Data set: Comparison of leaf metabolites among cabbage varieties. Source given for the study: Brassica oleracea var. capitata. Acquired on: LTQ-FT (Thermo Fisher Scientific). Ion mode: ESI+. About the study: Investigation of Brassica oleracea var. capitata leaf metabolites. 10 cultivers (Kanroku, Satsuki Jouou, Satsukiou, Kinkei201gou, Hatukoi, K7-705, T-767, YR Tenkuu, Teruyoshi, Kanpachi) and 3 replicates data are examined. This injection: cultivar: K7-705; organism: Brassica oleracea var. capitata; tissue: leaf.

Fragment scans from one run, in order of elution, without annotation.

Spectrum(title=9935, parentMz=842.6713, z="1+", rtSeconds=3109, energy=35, productMz=[680.4269, 662.4714, 824.5737], y=[999, 112, 49])

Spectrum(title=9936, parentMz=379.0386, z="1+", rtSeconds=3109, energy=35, productMz=[311.0012, 310.0053], y=[999, 327])

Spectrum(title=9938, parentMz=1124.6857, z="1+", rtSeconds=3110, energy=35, productMz=[1066.6218, 1065.6377, 1106.6918, 1105.8062, 995.6216], y=[999, 498, 196, 149, 67])

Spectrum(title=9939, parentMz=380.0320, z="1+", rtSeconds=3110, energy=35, productMz=[311.9152], y=[999])

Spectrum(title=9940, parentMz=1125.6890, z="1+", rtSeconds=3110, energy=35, productMz=[1067.6741, 1066.8208, 1107.7843, 1106.8126, 1066.0620, 996.5719, 995.5658, 1097.7373], y=[999, 729, 262, 161, 157, 81, 49, 48])

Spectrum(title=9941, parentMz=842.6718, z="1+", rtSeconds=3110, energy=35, productMz=[680.5491, 662.5144, 824.4092, 679.8415], y=[999, 139, 80, 43])

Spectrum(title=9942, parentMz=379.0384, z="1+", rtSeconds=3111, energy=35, productMz=[310.9592, 310.0037], y=[999, 314])

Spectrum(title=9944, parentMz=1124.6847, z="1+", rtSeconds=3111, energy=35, productMz=[1066.6315, 1065.6329, 1106.6414, 1105.7617, 995.6445, 994.5608], y=[999, 457, 220, 126, 72, 47])

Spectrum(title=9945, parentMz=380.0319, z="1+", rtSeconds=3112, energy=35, productMz=[311.9421], y=[999])

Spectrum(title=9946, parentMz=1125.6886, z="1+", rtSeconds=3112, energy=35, productMz=[1067.6722, 1066.8179, 1107.6617, 1066.0405, 1106.6323, 996.6182, 995.6150, 1039.5906, 1097.6992], y=[999, 682, 314, 143, 125, 72, 48, 46, 43])

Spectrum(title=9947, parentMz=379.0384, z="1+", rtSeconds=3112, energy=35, productMz=[310.9563, 309.9929], y=[999, 318])

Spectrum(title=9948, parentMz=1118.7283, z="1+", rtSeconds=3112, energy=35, productMz=[1091.5314, 1089.5813, 1008.4729, 1075.4927, 722.3687, 932.3508, 877.6340, 760.4661, 588.6525, 1057.6973, 948.6263, 641.2773, 1031.2477, 962.5885, 768.6262, 980.7466, 736.2769, 761.4094, 910.8193, 985.7144, 1102.0596, 833.6323], y=[999, 765, 661, 608, 563, 507, 477, 449, 369, 327, 307, 296, 294, 290, 286, 277, 275, 268, 256, 241, 227, 227])

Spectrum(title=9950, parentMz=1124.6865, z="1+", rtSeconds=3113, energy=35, productMz=[1066.6184, 1065.6061, 1106.6272, 1105.6125, 995.5720, 994.5220], y=[999, 794, 243, 174, 61, 51])

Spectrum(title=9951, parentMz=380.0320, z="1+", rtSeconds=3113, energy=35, productMz=[311.9166], y=[999])

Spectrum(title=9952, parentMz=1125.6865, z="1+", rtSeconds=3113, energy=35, productMz=[1067.6155, 1066.6664, 1107.6750, 1106.6964, 1065.9683, 995.6398, 996.5562, 1038.6783], y=[999, 973, 261, 208, 157, 72, 67, 40])

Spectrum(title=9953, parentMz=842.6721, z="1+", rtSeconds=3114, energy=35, productMz=[680.4263, 662.5184, 824.4085], y=[999, 165, 82])

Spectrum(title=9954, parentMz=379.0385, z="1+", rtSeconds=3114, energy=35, productMz=[310.9692, 310.0001], y=[999, 315])

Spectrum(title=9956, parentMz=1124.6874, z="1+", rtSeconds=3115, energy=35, productMz=[1065.6362, 1066.5940, 1106.6389, 1105.6348, 994.6152, 995.7068, 1038.6349], y=[999, 949, 248, 237, 79, 72, 41])

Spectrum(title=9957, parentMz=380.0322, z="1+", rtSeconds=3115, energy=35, productMz=[311.9375], y=[999])

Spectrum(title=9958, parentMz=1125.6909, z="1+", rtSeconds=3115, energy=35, productMz=[1067.5996, 1066.6460, 1107.6414, 1106.6361, 1065.8005, 996.6348, 995.6147, 1097.7092], y=[999, 663, 257, 149, 74, 59, 58, 40])

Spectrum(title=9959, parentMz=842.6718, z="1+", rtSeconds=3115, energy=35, productMz=[680.4443, 662.6475], y=[999, 98])

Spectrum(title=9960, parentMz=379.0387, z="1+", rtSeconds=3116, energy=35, productMz=[310.9354, 309.9178], y=[999, 285])

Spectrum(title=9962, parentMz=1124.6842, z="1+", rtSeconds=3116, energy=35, productMz=[1066.5955, 1065.6582, 1106.6306, 1105.7721, 995.5472, 994.5114, 1038.6595], y=[999, 555, 227, 122, 60, 43, 41])

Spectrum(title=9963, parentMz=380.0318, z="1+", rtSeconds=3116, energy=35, productMz=[311.8916], y=[999])

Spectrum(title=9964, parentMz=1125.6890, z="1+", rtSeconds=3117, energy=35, productMz=[1066.5511, 1067.6018, 1106.5957, 1107.6287, 995.7433, 996.6168], y=[999, 717, 225, 199, 53, 47])

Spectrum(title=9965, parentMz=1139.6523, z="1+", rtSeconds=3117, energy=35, productMz=[1081.5734, 1121.5676], y=[999, 374])

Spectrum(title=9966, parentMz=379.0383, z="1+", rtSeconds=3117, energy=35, productMz=[311.0144, 310.0361], y=[999, 337])

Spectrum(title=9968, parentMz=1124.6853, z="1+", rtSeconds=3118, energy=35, productMz=[1066.6348, 1065.6648, 1106.6420, 1105.6698, 995.6086], y=[999, 474, 235, 108, 55])

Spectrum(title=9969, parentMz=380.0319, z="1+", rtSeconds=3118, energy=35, productMz=[311.9205], y=[999])

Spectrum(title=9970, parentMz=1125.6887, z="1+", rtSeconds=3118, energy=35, productMz=[1066.5792, 1067.6362, 1106.6272, 1107.6824, 995.6643, 996.6643], y=[999, 767, 205, 201, 56, 42])

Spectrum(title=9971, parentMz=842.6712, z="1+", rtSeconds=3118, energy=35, productMz=[680.4457, 662.4430, 824.6408], y=[999, 100, 71])

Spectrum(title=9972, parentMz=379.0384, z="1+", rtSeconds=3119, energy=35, productMz=[311.0860, 310.1446], y=[999, 460])

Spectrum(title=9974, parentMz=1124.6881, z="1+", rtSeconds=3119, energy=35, productMz=[1066.6215, 1065.6631, 1106.6627, 1105.6542, 995.6300], y=[999, 400, 242, 82, 67])

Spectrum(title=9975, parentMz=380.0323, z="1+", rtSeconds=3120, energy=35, productMz=[311.8756], y=[999])

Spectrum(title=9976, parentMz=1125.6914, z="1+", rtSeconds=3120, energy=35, productMz=[1067.6272, 1066.6362, 1107.6465, 1106.6282, 1065.8744, 995.6172, 996.5515, 1038.5308], y=[999, 978, 266, 214, 123, 70, 69, 46])

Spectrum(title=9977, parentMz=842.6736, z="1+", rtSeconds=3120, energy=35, productMz=[680.4899, 662.4766, 824.5969, 599.5869], y=[999, 186, 119, 41])

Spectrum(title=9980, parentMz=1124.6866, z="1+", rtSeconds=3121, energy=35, productMz=[1066.6019, 1065.6636, 1106.6118, 1105.6293, 994.5515, 995.6461], y=[999, 823, 266, 191, 70, 69])

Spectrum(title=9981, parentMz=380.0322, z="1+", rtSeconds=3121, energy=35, productMz=[311.9454], y=[999])

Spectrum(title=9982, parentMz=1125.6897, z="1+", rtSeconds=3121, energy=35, productMz=[1067.6714, 1066.8607, 1107.7568, 1106.8350, 1065.9985, 996.6205, 995.8781, 1097.7762, 1039.7024], y=[999, 539, 298, 89, 75, 62, 49, 49, 45])

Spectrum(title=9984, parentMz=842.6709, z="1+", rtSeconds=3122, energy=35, productMz=[680.3954, 662.4650, 599.5353, 824.5217], y=[999, 87, 68, 52])

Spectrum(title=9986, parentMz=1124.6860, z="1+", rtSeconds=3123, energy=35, productMz=[1066.6193, 1065.6302, 1106.6237, 1105.6407, 994.5771, 995.6371, 1038.5929], y=[999, 788, 269, 185, 66, 58, 49])

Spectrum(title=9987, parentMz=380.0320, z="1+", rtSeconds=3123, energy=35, productMz=[311.9427], y=[999])

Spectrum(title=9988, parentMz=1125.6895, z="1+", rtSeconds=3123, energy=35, productMz=[1067.6401, 1066.6617, 1107.6810, 1106.6899, 1065.8904, 995.6527, 996.7025, 1097.6658], y=[999, 966, 274, 237, 127, 67, 67, 42])

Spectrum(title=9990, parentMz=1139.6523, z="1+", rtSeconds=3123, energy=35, productMz=[1081.5723, 1121.6633], y=[999, 410])

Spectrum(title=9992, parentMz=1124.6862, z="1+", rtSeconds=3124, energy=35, productMz=[1066.6244, 1065.6078, 1106.6356, 1105.6494, 995.6204, 994.5699, 1096.6470], y=[999, 806, 253, 181, 65, 63, 44])

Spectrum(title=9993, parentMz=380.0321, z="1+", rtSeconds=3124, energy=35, productMz=[311.9268], y=[999])

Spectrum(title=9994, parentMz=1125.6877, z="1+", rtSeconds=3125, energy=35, productMz=[1066.5601, 1067.6201, 1107.6763, 1106.6162, 995.6228, 996.6143], y=[999, 787, 221, 220, 72, 54])

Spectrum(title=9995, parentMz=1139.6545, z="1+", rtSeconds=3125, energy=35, productMz=[1081.5719, 1121.5933], y=[999, 368])

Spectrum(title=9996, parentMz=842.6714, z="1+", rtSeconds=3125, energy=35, productMz=[680.4072, 662.6275, 824.5136, 599.4477, 644.3947], y=[999, 122, 74, 51, 41])

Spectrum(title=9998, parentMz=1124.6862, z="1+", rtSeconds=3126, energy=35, productMz=[1066.6106, 1065.6584, 1106.6490, 1105.8170, 995.6102], y=[999, 273, 253, 73, 61])

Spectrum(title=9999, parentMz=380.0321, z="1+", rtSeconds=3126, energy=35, productMz=[311.8948], y=[999])

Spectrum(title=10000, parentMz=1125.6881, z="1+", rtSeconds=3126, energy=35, productMz=[1067.6232, 1066.5764, 1107.6597, 1106.6165, 996.6250, 1097.6553, 1039.5964, 995.6750], y=[999, 592, 280, 120, 66, 44, 43, 43])

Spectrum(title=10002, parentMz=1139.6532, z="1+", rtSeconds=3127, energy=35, productMz=[1081.5742, 1121.5804], y=[999, 365])

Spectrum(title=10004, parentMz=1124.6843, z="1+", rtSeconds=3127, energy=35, productMz=[1066.5825, 1065.6320, 1106.5903, 1105.6044, 995.6598, 994.6190], y=[999, 818, 251, 203, 62, 57])

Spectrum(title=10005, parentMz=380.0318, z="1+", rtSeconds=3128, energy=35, productMz=[311.9208], y=[999])

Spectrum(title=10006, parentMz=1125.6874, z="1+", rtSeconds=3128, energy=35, productMz=[1066.6699, 1067.6504, 1106.6447, 1107.6682, 1066.0018, 995.6774, 996.6375, 1096.6407], y=[999, 875, 273, 232, 176, 79, 62, 42])

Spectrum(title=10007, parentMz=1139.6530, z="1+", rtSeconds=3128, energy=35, productMz=[1081.6174, 1121.6094, 1081.0017], y=[999, 381, 73])

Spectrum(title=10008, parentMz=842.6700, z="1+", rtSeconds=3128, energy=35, productMz=[680.4319, 824.6656, 662.6841, 599.4494], y=[999, 67, 57, 41])

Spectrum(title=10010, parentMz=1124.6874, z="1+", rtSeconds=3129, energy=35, productMz=[1066.6233, 1065.6575, 1106.6641, 1105.6327, 995.6035, 994.7532, 1096.7449], y=[999, 507, 263, 125, 67, 45, 44])

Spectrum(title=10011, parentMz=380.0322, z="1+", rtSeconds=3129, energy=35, productMz=[311.9499], y=[999])

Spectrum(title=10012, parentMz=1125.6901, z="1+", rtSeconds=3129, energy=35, productMz=[1066.6156, 1067.6405, 1106.7023, 1107.6868, 995.6853, 996.6459], y=[999, 564, 225, 145, 63, 41])

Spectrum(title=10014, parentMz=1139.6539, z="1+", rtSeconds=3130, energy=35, productMz=[1081.5864, 1121.5480], y=[999, 397])

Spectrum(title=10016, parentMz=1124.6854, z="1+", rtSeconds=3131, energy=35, productMz=[1066.6116, 1065.6531, 1106.6333, 1105.6493, 995.5745, 1038.6794, 1096.6489], y=[999, 364, 252, 82, 77, 43, 42])
